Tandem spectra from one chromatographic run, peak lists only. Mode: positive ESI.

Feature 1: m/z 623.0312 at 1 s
**S [above 50% of base peak]** 540.009, 623.033
**M [15-50%]** 393.970, 413.975, 455.988, 475.991, 477.990, 558.017
**W [below 15%]** 331.955, 415.974

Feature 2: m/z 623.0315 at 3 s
**S [above 50% of base peak]** 540.007, 623.032
**M [15-50%]** 393.971, 415.974, 455.989, 475.993, 477.990, 558.020
**W [below 15%]** 331.951, 413.978

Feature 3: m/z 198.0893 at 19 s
**S [above 50% of base peak]** 113.001, 139.017
**M [15-50%]** 184.070
**W [below 15%]** 104.100, 112.953, 140.017, 152.086, 185.073, 198.087

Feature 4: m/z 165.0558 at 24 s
**S [above 50% of base peak]** 103.057, 120.080
**W [below 15%]** 104.054, 106.077, 118.066, 119.035, 120.047, 121.086, 131.022

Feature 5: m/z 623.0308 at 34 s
**S [above 50% of base peak]** 540.006, 623.032
**M [15-50%]** 393.967, 413.978, 415.974, 455.986, 475.996, 477.988, 558.014
**W [below 15%]** 541.005

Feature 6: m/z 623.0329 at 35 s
**S [above 50% of base peak]** 540.007, 623.031
**M [15-50%]** 393.964, 413.977, 455.987, 475.992, 477.988, 558.019
**W [below 15%]** 331.957, 415.974

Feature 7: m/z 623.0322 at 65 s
**S [above 50% of base peak]** 540.006, 623.033
**M [15-50%]** 393.970, 413.977, 455.987, 475.994, 477.989, 558.019
**W [below 15%]** 331.952, 415.970

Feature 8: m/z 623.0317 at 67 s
**S [above 50% of base peak]** 540.007, 623.034
**M [15-50%]** 393.971, 413.976, 415.971, 455.985, 475.993, 477.990, 558.016
**W [below 15%]** 331.953

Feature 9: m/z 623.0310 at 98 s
**S [above 50% of base peak]** 540.005, 623.032
**M [15-50%]** 331.955, 393.969, 413.977, 415.973, 455.988, 475.993, 477.991, 558.018

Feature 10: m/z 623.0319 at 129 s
**S [above 50% of base peak]** 540.005, 623.032
**M [15-50%]** 331.954, 393.969, 415.973, 455.989, 475.997, 477.991, 558.018
**W [below 15%]** 413.975

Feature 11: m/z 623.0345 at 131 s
**S [above 50% of base peak]** 540.007, 623.034
**M [15-50%]** 393.972, 413.977, 455.990, 475.996, 477.991, 558.015
**W [below 15%]** 331.956, 415.972

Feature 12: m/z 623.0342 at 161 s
**S [above 50% of base peak]** 540.006, 623.034
**M [15-50%]** 393.970, 415.974, 455.990, 475.996, 477.988, 558.015
**W [below 15%]** 413.980, 541.010

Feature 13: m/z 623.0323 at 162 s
**S [above 50% of base peak]** 540.008, 623.032
**M [15-50%]** 393.970, 415.972, 455.988, 475.995, 477.988, 558.017
**W [below 15%]** 413.976, 541.011

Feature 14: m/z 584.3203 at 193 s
**S [above 50% of base peak]** 184.073
**M [15-50%]** 104.109
**W [below 15%]** 184.038, 185.081, 192.125, 277.177, 321.127, 558.001, 566.307, 567.319

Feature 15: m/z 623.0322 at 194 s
**S [above 50% of base peak]** 540.006, 623.032
**M [15-50%]** 331.955, 393.971, 415.972, 455.987, 475.987, 477.991, 558.016
**W [below 15%]** 413.976

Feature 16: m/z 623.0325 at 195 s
**S [above 50% of base peak]** 540.005, 623.033
**M [15-50%]** 331.954, 393.969, 413.977, 455.987, 475.993, 477.990, 541.011, 558.014

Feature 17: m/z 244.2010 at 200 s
**S [above 50% of base peak]** 130.125, 212.175
**M [15-50%]** 138.130, 139.114, 169.131, 194.164, 213.174, 244.198
**W [below 15%]** 129.058, 170.138

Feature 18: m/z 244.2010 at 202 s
**S [above 50% of base peak]** 212.174
**M [15-50%]** 129.054, 130.122, 138.125, 169.132, 194.168, 213.180
**W [below 15%]** 139.112, 171.137, 195.171

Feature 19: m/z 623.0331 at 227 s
**S [above 50% of base peak]** 540.004, 623.028
**M [15-50%]** 393.968, 455.988, 475.993, 477.991, 558.018
**W [below 15%]** 331.951, 413.977, 415.967

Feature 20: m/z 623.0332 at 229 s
**S [above 50% of base peak]** 540.006, 623.034
**M [15-50%]** 393.967, 415.974, 455.988, 475.995, 477.988, 558.016
**W [below 15%]** 413.973, 541.013

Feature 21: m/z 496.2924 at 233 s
**S [above 50% of base peak]** 184.073
**W [below 15%]** 126.028, 137.048, 168.084, 175.151, 177.132, 185.071, 207.031, 271.158, 337.251

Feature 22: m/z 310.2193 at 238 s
**S [above 50% of base peak]** 292.226
**M [15-50%]** 138.129, 293.228
**W [below 15%]** 124.997, 154.129, 182.127, 184.076, 272.198, 292.137, 293.202

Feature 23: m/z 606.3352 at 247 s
**S [above 50% of base peak]** 184.074, 547.257
**M [15-50%]** 104.108, 423.274, 548.272
**W [below 15%]** 147.984, 171.081, 185.078, 258.114, 603.238

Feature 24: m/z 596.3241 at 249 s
**S [above 50% of base peak]** 184.075
**M [15-50%]** 148.003, 524.278
**W [below 15%]** 104.108, 185.072, 417.272, 525.283, 542.292, 560.308, 594.271

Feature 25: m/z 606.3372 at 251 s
**S [above 50% of base peak]** 184.073, 547.263
**M [15-50%]** 104.105, 423.271, 548.272, 606.334
**W [below 15%]** 135.120, 146.988, 424.259, 549.268

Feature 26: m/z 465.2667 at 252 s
**S [above 50% of base peak]** 137.046
**M [15-50%]** 184.074
**W [below 15%]** 104.105, 152.056, 165.119, 184.047, 193.124, 197.133, 447.257, 463.230

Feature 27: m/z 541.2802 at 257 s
**S [above 50% of base peak]** 443.310, 461.323
**M [15-50%]** 148.004, 184.075, 413.270, 444.310, 462.330, 484.251, 539.254
**W [below 15%]** 502.259

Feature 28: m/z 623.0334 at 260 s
**S [above 50% of base peak]** 540.006, 623.031
**M [15-50%]** 393.971, 413.977, 415.973, 455.988, 475.991, 477.989, 558.015
**W [below 15%]** 184.073

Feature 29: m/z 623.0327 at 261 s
**S [above 50% of base peak]** 540.007, 623.033
**M [15-50%]** 331.955, 393.970, 413.975, 455.988, 475.994, 477.989, 558.017
**W [below 15%]** 415.974

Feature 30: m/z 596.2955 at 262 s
**S [above 50% of base peak]** 184.074, 596.293
**M [15-50%]** 104.109
**W [below 15%]** 398.199, 405.270, 540.285, 557.234, 558.277, 576.275, 578.280

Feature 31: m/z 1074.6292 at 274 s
**S [above 50% of base peak]** 520.309, 538.318, 556.329
**M [15-50%]** 502.299, 521.314, 539.323, 557.334
**W [below 15%]** 522.314, 540.321, 558.331

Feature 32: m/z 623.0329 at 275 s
**S [above 50% of base peak]** 540.006, 623.032
**M [15-50%]** 393.970, 455.987, 475.994, 477.989, 558.017
**W [below 15%]** 331.955, 413.975, 415.971

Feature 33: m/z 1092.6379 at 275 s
**S [above 50% of base peak]** 520.308, 538.319
**M [15-50%]** 502.300, 504.310, 521.310, 522.317, 539.322, 540.331, 556.329
**W [below 15%]** 557.330

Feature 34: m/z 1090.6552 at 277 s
**S [above 50% of base peak]** 504.313, 522.323
**M [15-50%]** 505.316, 523.326, 540.334, 558.344
**W [below 15%]** 506.314, 524.325, 541.337, 559.349

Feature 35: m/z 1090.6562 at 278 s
**S [above 50% of base peak]** 504.313, 522.324
**M [15-50%]** 505.316, 523.329, 540.334
**W [below 15%]** 379.301, 506.314, 524.328, 541.337, 558.345

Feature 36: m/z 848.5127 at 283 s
**S [above 50% of base peak]** 504.313, 522.324, 580.327
**M [15-50%]** 505.317, 523.326, 540.335, 544.305, 562.316, 581.332
**W [below 15%]** 582.332

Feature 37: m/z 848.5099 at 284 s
**S [above 50% of base peak]** 504.314, 522.323, 580.325
**M [15-50%]** 505.316, 523.329, 540.333, 562.316, 581.333
**W [below 15%]** 544.308, 563.321

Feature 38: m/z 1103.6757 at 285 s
**S [above 50% of base peak]** 504.314, 522.325, 540.335, 558.341
**M [15-50%]** 505.316, 523.327, 541.334, 559.350
**W [below 15%]** 524.325, 542.344

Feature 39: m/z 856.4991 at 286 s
**S [above 50% of base peak]** 504.313
**M [15-50%]** 505.315, 522.324, 523.324, 540.333, 580.326, 596.297
**W [below 15%]** 506.317, 542.257, 597.290

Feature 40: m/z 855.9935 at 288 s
**S [above 50% of base peak]** 504.313
**M [15-50%]** 505.315, 522.323, 580.326, 596.292
**W [below 15%]** 379.294, 506.316, 523.324, 540.333, 597.304

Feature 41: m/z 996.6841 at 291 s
**S [above 50% of base peak]** 504.313
**M [15-50%]** 505.318, 522.323
**W [below 15%]** 379.297, 506.317, 523.323, 524.326, 540.334, 541.337, 558.351

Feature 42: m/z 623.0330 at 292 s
**S [above 50% of base peak]** 540.007, 623.032
**M [15-50%]** 393.970, 413.977, 415.971, 455.987, 475.994, 477.990, 558.018
**W [below 15%]** 541.009

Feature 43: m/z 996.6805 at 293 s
**S [above 50% of base peak]** 504.315
**M [15-50%]** 505.321, 506.311, 522.324, 523.328
**W [below 15%]** 184.076, 440.250, 518.323, 522.266, 540.334

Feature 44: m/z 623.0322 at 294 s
**S [above 50% of base peak]** 540.006, 623.032
**M [15-50%]** 393.968, 413.979, 455.987, 475.993, 477.989, 558.017
**W [below 15%]** 415.973, 541.009

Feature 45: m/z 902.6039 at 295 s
**S [above 50% of base peak]** 504.315
**M [15-50%]** 505.317, 522.324
**W [below 15%]** 184.069, 227.185, 379.298, 506.313, 523.327, 524.328, 540.325

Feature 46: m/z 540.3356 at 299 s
**S [above 50% of base peak]** 184.074
**M [15-50%]** 104.107
**W [below 15%]** 125.000, 159.118, 185.078, 213.164, 250.114, 379.295, 504.310, 520.327

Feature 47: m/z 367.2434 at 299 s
**S [above 50% of base peak]** 367.239
**M [15-50%]** 196.143
**W [below 15%]** 95.049, 139.079, 184.079, 195.107, 197.144, 250.146, 316.231, 334.248

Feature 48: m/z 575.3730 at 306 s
**S [above 50% of base peak]** 504.314
**M [15-50%]** 126.024, 184.075, 379.296, 505.309
**W [below 15%]** 145.099, 148.003, 159.116, 506.319, 522.318

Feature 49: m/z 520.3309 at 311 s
**S [above 50% of base peak]** 184.074
**M [15-50%]** 104.112, 133.102, 215.176, 351.307, 369.314, 387.316, 505.287
**W [below 15%]** 126.028, 255.204

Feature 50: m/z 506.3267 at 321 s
**S [above 50% of base peak]** 184.075
**M [15-50%]** 201.166
**W [below 15%]** 161.133, 184.039, 185.077, 187.140, 196.148, 215.181, 243.200, 250.112

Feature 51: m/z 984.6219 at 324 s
**S [above 50% of base peak]** 468.306
**M [15-50%]** 184.074, 469.307
**W [below 15%]** 104.108, 450.297, 470.314

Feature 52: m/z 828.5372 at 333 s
**S [above 50% of base peak]** 457.232, 516.304
**M [15-50%]** 104.107, 458.235, 517.308
**W [below 15%]** 146.982, 184.073, 311.257, 459.240, 518.310

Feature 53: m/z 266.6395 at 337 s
**S [above 50% of base peak]** 184.074
**M [15-50%]** 104.108, 149.015, 198.975, 216.981, 228.982
**W [below 15%]** 167.019, 190.965, 244.018, 246.994

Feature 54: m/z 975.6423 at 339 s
**S [above 50% of base peak]** 184.073, 482.321, 494.322
**M [15-50%]** 104.108, 483.326, 495.320
**W [below 15%]** 464.308, 476.312, 496.335, 975.654

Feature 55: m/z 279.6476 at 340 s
**S [above 50% of base peak]** 184.072
**M [15-50%]** 104.107, 125.001, 181.022, 216.979, 240.099, 241.100
**W [below 15%]** 167.021, 228.976, 244.022

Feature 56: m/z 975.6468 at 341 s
**S [above 50% of base peak]** 184.073, 494.322
**M [15-50%]** 104.107, 482.323, 483.250, 495.326, 542.317, 544.338
**W [below 15%]** 483.318, 496.331

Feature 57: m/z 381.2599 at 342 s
**S [above 50% of base peak]** 184.076
**M [15-50%]** 125.004, 381.259
**W [below 15%]** 97.065, 98.986, 133.103, 155.090, 175.152, 183.115, 185.072

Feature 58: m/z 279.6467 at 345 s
**S [above 50% of base peak]** 184.074
**M [15-50%]** 104.106, 149.014, 216.979, 228.979, 240.098
**W [below 15%]** 112.991, 124.999, 167.023, 190.963

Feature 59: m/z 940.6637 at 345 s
**S [above 50% of base peak]** 184.074, 520.338
**M [15-50%]** 104.108, 521.340
**W [below 15%]** 185.078, 483.248, 502.333, 522.341, 542.320, 543.327

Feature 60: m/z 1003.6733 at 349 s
**S [above 50% of base peak]** 184.074
**M [15-50%]** 496.339, 508.339
**W [below 15%]** 104.107, 185.077, 497.343, 509.343, 510.344, 518.321, 1003.678

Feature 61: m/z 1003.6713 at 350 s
**S [above 50% of base peak]** 184.074
**M [15-50%]** 496.340, 508.340
**W [below 15%]** 104.108, 185.078, 497.340, 509.343, 518.321, 520.339, 1003.682

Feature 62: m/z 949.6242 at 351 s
**S [above 50% of base peak]** 184.073, 496.336
**M [15-50%]** 497.340
**W [below 15%]** 104.107, 185.077, 478.329, 498.343

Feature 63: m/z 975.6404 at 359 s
**S [above 50% of base peak]** 496.337
**M [15-50%]** 184.073, 497.340
**W [below 15%]** 104.108, 478.326, 498.344

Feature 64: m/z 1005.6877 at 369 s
**S [above 50% of base peak]** 184.074, 496.339, 510.351
**M [15-50%]** 104.109, 497.345, 511.359, 522.350
**W [below 15%]** 185.077, 523.359, 1005.689

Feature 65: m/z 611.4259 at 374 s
**S [above 50% of base peak]** 184.074, 317.206
**M [15-50%]** 318.213
**W [below 15%]** 125.002, 158.080, 185.075, 318.166, 319.210, 341.300, 485.255

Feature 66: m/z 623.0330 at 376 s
**S [above 50% of base peak]** 184.073, 540.009, 623.035
**M [15-50%]** 331.955, 393.971, 455.988, 475.997, 477.988, 558.019
**W [below 15%]** 413.977

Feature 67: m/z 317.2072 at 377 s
**S [above 50% of base peak]** 317.208
**W [below 15%]** 97.060, 104.102, 109.102, 131.089, 145.101, 161.086, 184.070, 185.132, 190.966

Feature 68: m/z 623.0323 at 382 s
**S [above 50% of base peak]** 184.074, 540.006, 623.029
**M [15-50%]** 393.971, 413.975, 455.985, 475.991, 477.987, 558.012
**W [below 15%]** 541.003

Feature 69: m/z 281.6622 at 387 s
**S [above 50% of base peak]** 184.074
**M [15-50%]** 104.100, 149.013, 190.963, 198.969, 216.980, 228.981, 240.095
**W [below 15%]** 125.003, 131.002

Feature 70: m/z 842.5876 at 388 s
**S [above 50% of base peak]** 487.278, 546.352
**M [15-50%]** 104.107, 184.074, 488.282, 547.355
**W [below 15%]** 146.985, 485.260, 489.281, 548.361

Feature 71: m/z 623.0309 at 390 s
**S [above 50% of base peak]** 184.073
**M [15-50%]** 477.991, 540.006, 558.011, 623.032
**W [below 15%]** 331.949, 393.970, 415.970, 455.990, 475.998

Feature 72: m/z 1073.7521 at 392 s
**S [above 50% of base peak]** 184.074, 524.371, 550.385
**M [15-50%]** 104.107, 525.372, 546.349, 551.391
**W [below 15%]** 487.278, 547.354, 1073.756

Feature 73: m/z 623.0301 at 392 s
**S [above 50% of base peak]** 184.075, 540.003, 623.035
**M [15-50%]** 393.971, 413.978, 455.987, 475.990, 477.987, 558.015
**W [below 15%]** 415.970

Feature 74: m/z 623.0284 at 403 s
**S [above 50% of base peak]** 540.005, 623.028
**M [15-50%]** 184.072, 393.970, 413.978, 415.975, 455.989, 475.993, 477.991, 558.016

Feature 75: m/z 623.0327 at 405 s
**S [above 50% of base peak]** 184.074, 477.989, 540.004, 623.029
**M [15-50%]** 393.974, 413.976, 455.983, 475.994, 558.019
**W [below 15%]** 541.013

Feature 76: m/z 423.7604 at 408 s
**S [above 50% of base peak]** 163.017, 184.075, 247.088, 369.192, 387.204
**M [15-50%]** 104.107, 125.005, 351.182, 370.198, 419.254

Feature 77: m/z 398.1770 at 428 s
**S [above 50% of base peak]** 247.168
**M [15-50%]** 177.091, 184.074
**W [below 15%]** 136.026, 176.063, 176.087, 178.092, 184.041, 248.169, 249.177

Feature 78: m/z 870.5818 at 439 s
**S [above 50% of base peak]** 184.073, 687.518, 811.514
**M [15-50%]** 688.521, 812.515, 870.584
**W [below 15%]** 337.208, 685.498, 689.518, 813.513

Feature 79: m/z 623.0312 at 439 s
**S [above 50% of base peak]** 477.987, 540.009, 623.033
**M [15-50%]** 184.071, 393.968, 413.976, 415.970, 455.989, 475.995, 558.016

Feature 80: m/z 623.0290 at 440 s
**S [above 50% of base peak]** 540.003, 623.033
**M [15-50%]** 331.953, 351.959, 393.971, 415.973, 455.985, 475.995, 477.986, 558.010

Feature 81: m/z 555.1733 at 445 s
**S [above 50% of base peak]** 404.163, 555.172
**M [15-50%]** 405.166
**W [below 15%]** 365.069, 406.165

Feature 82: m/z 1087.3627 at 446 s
**S [above 50% of base peak]** 555.173
**M [15-50%]** 556.176
**W [below 15%]** 404.165, 557.172, 558.175

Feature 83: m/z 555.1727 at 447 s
**S [above 50% of base peak]** 404.163, 555.173
**M [15-50%]** 405.166
**W [below 15%]** 301.212, 365.070, 406.165

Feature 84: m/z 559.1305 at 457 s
**S [above 50% of base peak]** 559.130
**M [15-50%]** 184.075
**W [below 15%]** 223.064, 225.056, 227.033, 357.057, 405.167, 406.150, 556.154, 556.180

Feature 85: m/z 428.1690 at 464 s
**S [above 50% of base peak]** 161.095, 231.176
**M [15-50%]** 175.113, 232.178
**W [below 15%]** 133.103, 143.081, 162.082, 162.102, 176.113, 184.075

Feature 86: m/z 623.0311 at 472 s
**S [above 50% of base peak]** 540.007, 623.034
**M [15-50%]** 393.969, 415.964, 455.991, 475.988, 477.992, 539.933, 558.021
**W [below 15%]** 540.996

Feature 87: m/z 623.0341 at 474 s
**S [above 50% of base peak]** 540.006, 623.033
**M [15-50%]** 331.953, 393.972, 455.988, 475.992, 477.989, 558.019
**W [below 15%]** 184.070, 415.965

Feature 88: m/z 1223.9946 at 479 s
**S [above 50% of base peak]** 423.321
**M [15-50%]** 424.324, 441.333
**W [below 15%]** 425.327, 442.336, 464.347, 823.654, 824.661

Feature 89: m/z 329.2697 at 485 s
**S [above 50% of base peak]** 184.073, 327.290
**M [15-50%]** 236.238, 264.266
**W [below 15%]** 111.078, 194.202, 233.035, 256.257, 327.075, 327.222

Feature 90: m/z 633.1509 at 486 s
**S [above 50% of base peak]** 633.151
**W [below 15%]** 223.060, 224.066, 225.042, 287.008, 299.062, 300.058, 355.064, 357.071, 358.072

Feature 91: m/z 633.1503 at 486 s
**S [above 50% of base peak]** 633.151
**W [below 15%]** 223.066, 225.049, 287.005, 299.057, 301.062, 355.063, 357.073, 358.071, 375.093

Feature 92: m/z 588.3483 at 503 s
**S [above 50% of base peak]** 231.173, 325.216
**M [15-50%]** 161.096, 219.174, 326.220, 382.173, 437.344
**W [below 15%]** 175.110, 213.091, 438.347

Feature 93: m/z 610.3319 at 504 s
**S [above 50% of base peak]** 610.328
**M [15-50%]** 227.062, 459.322
**W [below 15%]** 161.087, 162.107, 175.112, 231.176, 382.173, 383.181, 460.310

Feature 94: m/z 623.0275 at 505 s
**S [above 50% of base peak]** 540.004, 623.031
**M [15-50%]** 331.954, 393.973, 413.976, 455.987, 475.990, 477.989, 558.012
**W [below 15%]** 415.976

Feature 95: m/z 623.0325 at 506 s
**S [above 50% of base peak]** 540.007, 623.030
**M [15-50%]** 393.969, 413.971, 455.987, 475.992, 477.988, 558.022
**W [below 15%]** 331.952, 415.970

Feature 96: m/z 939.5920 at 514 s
**S [above 50% of base peak]** 939.598
**W [below 15%]** 135.003, 184.074, 184.891, 231.083, 435.164, 529.308, 599.496, 661.383, 883.524

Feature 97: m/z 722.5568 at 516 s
**S [above 50% of base peak]** 184.073, 722.553
**W [below 15%]** 125.001, 140.086, 184.885, 185.082, 282.280, 394.037, 443.172, 719.491

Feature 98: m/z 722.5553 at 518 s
**S [above 50% of base peak]** 184.073, 722.552
**W [below 15%]** 112.124, 158.946, 159.135, 185.076, 200.109, 270.099, 282.097, 284.814

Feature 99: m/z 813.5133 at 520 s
**S [above 50% of base peak]** 184.074
**M [15-50%]** 637.481
**W [below 15%]** 125.004, 146.983, 165.173, 185.080, 638.481, 639.459, 809.476, 813.518

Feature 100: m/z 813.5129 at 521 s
**S [above 50% of base peak]** 184.073
**M [15-50%]** 637.484
**W [below 15%]** 98.984, 184.041, 185.079, 305.979, 638.443, 638.492, 647.431, 813.503

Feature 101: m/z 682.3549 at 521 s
**S [above 50% of base peak]** 404.165
**M [15-50%]** 682.353
**W [below 15%]** 184.075, 184.889, 264.270, 284.816, 377.265, 405.162, 406.146, 679.485

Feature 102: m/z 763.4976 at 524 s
**S [above 50% of base peak]** 184.072, 587.462
**M [15-50%]** 588.461
**W [below 15%]** 148.003, 185.075, 486.264, 487.264, 587.353, 589.465, 763.497

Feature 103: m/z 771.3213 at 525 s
**S [above 50% of base peak]** 184.075
**M [15-50%]** 622.333, 771.325
**W [below 15%]** 185.078, 471.321, 620.330, 623.351, 629.152, 630.145, 756.560

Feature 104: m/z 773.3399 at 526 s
**S [above 50% of base peak]** 184.073, 622.335, 773.342
**M [15-50%]** 623.335
**W [below 15%]** 185.078, 471.313, 624.346, 629.150, 771.274, 771.339

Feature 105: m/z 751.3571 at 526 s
**S [above 50% of base peak]** 449.344, 582.339, 583.346
**M [15-50%]** 184.076, 231.179, 382.186, 450.344, 582.263
**W [below 15%]** 376.108, 470.208

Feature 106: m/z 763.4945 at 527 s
**S [above 50% of base peak]** 184.073
**M [15-50%]** 464.286, 587.461, 588.467
**W [below 15%]** 185.076, 208.059, 215.180, 486.247, 589.469, 763.490

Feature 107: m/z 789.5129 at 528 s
**S [above 50% of base peak]** 613.481
**M [15-50%]** 184.074, 614.482, 789.515
**W [below 15%]** 148.005, 337.277, 359.257, 486.265, 487.266, 615.487

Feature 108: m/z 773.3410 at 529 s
**S [above 50% of base peak]** 184.072
**M [15-50%]** 773.349
**W [below 15%]** 185.079, 622.341, 623.262, 623.303, 623.336, 629.550, 771.239, 771.315

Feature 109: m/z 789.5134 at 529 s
**S [above 50% of base peak]** 613.477
**M [15-50%]** 184.073, 486.263, 614.481, 789.517
**W [below 15%]** 148.004, 185.078, 337.270, 487.261, 615.490

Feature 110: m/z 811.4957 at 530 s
**S [above 50% of base peak]** 184.074
**M [15-50%]** 526.255, 639.494, 808.522, 811.493
**W [below 15%]** 313.173, 527.259, 553.379, 557.272, 809.521

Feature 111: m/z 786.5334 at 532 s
**S [above 50% of base peak]** 184.073
**M [15-50%]** 148.005, 486.259, 613.479, 614.480
**W [below 15%]** 185.077, 313.187, 487.270, 504.284, 613.400

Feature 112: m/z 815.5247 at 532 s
**S [above 50% of base peak]** 639.494
**M [15-50%]** 184.075, 640.499, 815.521
**W [below 15%]** 337.269, 338.251, 359.258, 640.389, 641.489, 812.499

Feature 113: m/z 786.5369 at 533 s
**S [above 50% of base peak]** 184.074
**M [15-50%]** 148.006, 486.263, 613.482, 783.187, 784.181
**W [below 15%]** 487.258, 504.281, 614.486, 784.112

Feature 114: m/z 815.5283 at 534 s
**S [above 50% of base peak]** 184.073, 639.494, 640.500
**M [15-50%]** 641.485, 815.521
**W [below 15%]** 146.968, 207.996, 553.385, 640.438, 812.498

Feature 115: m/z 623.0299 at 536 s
**S [above 50% of base peak]** 540.002, 623.038
**M [15-50%]** 331.953, 393.968, 415.979, 455.990, 475.996, 477.986, 558.023
**W [below 15%]** 541.014

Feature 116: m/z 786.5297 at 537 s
**S [above 50% of base peak]** 184.076, 486.261
**M [15-50%]** 148.005, 487.266, 613.486
**W [below 15%]** 185.073, 504.278, 661.505, 783.161, 784.203

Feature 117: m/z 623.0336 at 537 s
**S [above 50% of base peak]** 540.002, 623.035
**M [15-50%]** 393.976, 415.973, 475.994, 477.985, 558.017
**W [below 15%]** 331.948, 413.984, 455.988

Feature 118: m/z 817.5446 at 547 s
**S [above 50% of base peak]** 641.511
**M [15-50%]** 642.515, 817.545
**W [below 15%]** 184.077, 359.252, 535.287, 643.515, 813.516, 814.517, 815.512

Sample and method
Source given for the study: animalia
Acquired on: maXis
Preparation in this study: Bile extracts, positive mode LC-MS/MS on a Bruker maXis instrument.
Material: bile
Method: positive mode LC-MS/MS, maXis
Study: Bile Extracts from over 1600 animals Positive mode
